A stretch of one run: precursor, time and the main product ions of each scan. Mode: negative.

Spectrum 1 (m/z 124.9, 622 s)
125.0:100

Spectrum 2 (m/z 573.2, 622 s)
138.9:100  140.9:55  429.3:53

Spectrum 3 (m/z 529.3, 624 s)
529.5:100  126.9:66  529.4:61  276.1:50  467.2:45  468.2:45

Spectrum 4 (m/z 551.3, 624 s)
533.4:100  138.9:64  534.4:28  140.9:20  220.1:15

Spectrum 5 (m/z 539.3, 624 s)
126.9:100  124.9:35  389.3:30

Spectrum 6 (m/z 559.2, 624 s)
124.9:100  126.9:49  227.2:10  501.4:10

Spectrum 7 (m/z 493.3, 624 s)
363.2:100  433.3:68

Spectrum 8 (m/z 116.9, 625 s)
116.9:100  100.9:32  116.9:4

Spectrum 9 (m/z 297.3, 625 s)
297.3:100  221.1:12

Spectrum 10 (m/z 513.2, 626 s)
125.1:100

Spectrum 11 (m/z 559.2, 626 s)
124.9:100  126.9:60  501.4:31  255.2:21

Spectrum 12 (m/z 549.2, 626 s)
533.4:100  172.8:96  279.2:75  174.8:62  216.8:62  531.4:59

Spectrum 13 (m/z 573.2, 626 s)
241.2:100

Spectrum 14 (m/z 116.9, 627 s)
116.9:100  100.9:60

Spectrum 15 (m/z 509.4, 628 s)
363.2:100

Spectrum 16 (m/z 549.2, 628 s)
533.4:100  216.8:44  218.8:36

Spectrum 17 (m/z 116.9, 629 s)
116.9:100  100.9:49

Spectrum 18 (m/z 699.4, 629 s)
641.6:100  699.4:57  312.3:14  642.6:8  313.3:4  476.3:4  649.4:4  126.9:3  667.4:2  456.3:2

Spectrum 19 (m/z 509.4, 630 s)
509.3:100  433.3:53

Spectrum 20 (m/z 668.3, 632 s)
116.9:100  339.3:38  620.5:37  534.3:36  126.9:30  117.9:28  114.9:27  604.5:25

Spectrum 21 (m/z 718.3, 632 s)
312.3:100  699.6:25  126.9:18

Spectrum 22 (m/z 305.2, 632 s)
289.2:100  219.1:74  305.2:73  290.2:23  220.1:21

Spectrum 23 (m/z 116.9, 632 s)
116.9:100  100.9:28

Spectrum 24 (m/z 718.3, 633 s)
312.3:100  126.9:13  313.3:9  282.3:8  283.0:7  151.0:6

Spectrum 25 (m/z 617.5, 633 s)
601.5:100  363.2:96  531.4:78  532.4:37  617.5:29  602.5:27  364.2:14  126.9:12  603.5:12  284.3:7

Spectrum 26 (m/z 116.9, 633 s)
116.9:100  100.9:53

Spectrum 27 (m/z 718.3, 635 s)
312.3:100  313.3:34  282.3:13  283.3:5  284.3:5  199.1:5

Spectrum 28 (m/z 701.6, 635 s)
641.6:100  642.6:45  643.6:12  312.3:6  699.4:2  126.9:1  496.3:1  116.9:1

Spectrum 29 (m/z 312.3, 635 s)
312.3:100  311.3:73

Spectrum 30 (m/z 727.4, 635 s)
727.4:100  669.6:78  116.9:38  680.6:32  652.4:29  667.4:26  697.4:26  696.4:24

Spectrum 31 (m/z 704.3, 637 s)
642.6:100  643.6:35  641.6:18  644.6:10  645.6:3  126.9:2  312.3:2  643.6:2  116.9:1  642.5:1

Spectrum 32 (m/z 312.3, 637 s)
312.3:100  126.9:98

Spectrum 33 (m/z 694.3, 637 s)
126.9:100  597.5:84

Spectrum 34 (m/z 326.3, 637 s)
325.2:100

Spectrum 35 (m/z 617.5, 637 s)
363.2:100  601.5:72  531.4:71  602.5:39  364.2:38  617.5:35  532.4:27  603.4:25  126.9:22  533.4:12

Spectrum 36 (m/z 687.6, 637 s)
641.6:100  642.6:43  116.9:15  643.6:9  134.9:4  687.4:3  687.6:3  136.9:3  126.9:3

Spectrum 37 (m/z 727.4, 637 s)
255.2:100  727.4:83  669.6:72  116.9:33  697.4:32  667.4:31  696.4:27  227.2:26  669.6:25  121.0:25

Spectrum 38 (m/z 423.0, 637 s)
423.4:100  365.2:61  368.2:56  109.0:43

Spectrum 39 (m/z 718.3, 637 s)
312.3:100  313.3:21  578.3:3  598.3:3  534.3:3  314.3:2  527.5:2  514.3:2  293.0:2  126.9:1

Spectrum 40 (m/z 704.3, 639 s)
642.6:100  643.6:53  641.6:20  644.6:11  312.3:6  645.6:4  641.5:3  644.5:2  704.5:1  643.4:1

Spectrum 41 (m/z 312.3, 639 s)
312.3:100  266.3:36  221.1:31

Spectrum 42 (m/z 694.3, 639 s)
126.9:100  371.2:66  633.3:41  362.2:40

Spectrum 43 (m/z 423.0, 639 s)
365.3:100  126.0:64

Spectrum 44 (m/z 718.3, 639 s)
312.3:100  313.3:15  578.3:2  314.3:2  126.9:2  598.3:2  116.9:2  514.3:1  479.9:1  500.0:1

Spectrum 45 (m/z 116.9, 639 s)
116.9:100  100.9:52

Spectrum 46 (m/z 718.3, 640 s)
312.3:100  313.3:18  314.3:2  598.3:2  221.8:2  578.3:1  534.3:1  716.4:1  701.5:1  522.8:1

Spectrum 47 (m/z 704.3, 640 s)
642.6:100  643.6:42  641.6:16  644.6:11  312.3:9  313.3:3  702.4:2  645.6:2  126.9:2  312.3:2

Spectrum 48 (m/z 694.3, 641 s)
117.9:100  116.9:56  126.9:56

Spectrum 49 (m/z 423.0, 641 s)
423.4:100  126.0:45

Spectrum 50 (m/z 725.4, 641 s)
725.4:100  234.0:11  281.2:10  661.4:10  593.4:9  693.4:9

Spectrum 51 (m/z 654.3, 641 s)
113.0:100  126.9:34  312.3:22  163.0:20  119.0:12  313.3:9  518.4:8

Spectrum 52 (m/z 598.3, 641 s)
533.4:100  534.4:48  535.4:23  126.9:23  299.2:15  116.9:12  464.5:8

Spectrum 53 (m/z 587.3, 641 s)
533.4:100  255.2:49  534.4:36  283.3:29  113.0:28  126.9:22

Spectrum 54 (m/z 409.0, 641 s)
409.3:100  389.3:74  390.3:49

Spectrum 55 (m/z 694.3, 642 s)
126.9:100  678.4:34  330.3:32  341.1:31  116.9:26

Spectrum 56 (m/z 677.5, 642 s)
677.4:100  126.9:87  601.5:73  116.9:71  363.2:62  618.5:60  677.5:59  617.5:57  531.4:42

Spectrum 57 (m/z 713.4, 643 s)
713.4:100  679.4:8  711.4:7  649.4:6  680.4:4  331.1:4  299.1:3  650.4:3  252.1:3  651.4:3

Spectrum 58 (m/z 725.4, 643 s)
725.4:100  725.4:25  126.9:25  234.0:19  157.0:16  299.4:15

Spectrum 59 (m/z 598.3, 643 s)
533.4:100  534.3:42  126.9:28  598.5:11  535.4:11  299.2:9  437.9:8  121.0:7  283.0:7

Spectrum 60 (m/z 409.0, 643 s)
409.3:100  389.3:73  390.3:56  409.4:43  391.2:36

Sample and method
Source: Asparagopsis taxiformis
MS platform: Bruker timsTOF
Material: gametophyte thalli
Time: Summer
Sampling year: 2022
This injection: site: Shikmona; fractiontype: F'
Study: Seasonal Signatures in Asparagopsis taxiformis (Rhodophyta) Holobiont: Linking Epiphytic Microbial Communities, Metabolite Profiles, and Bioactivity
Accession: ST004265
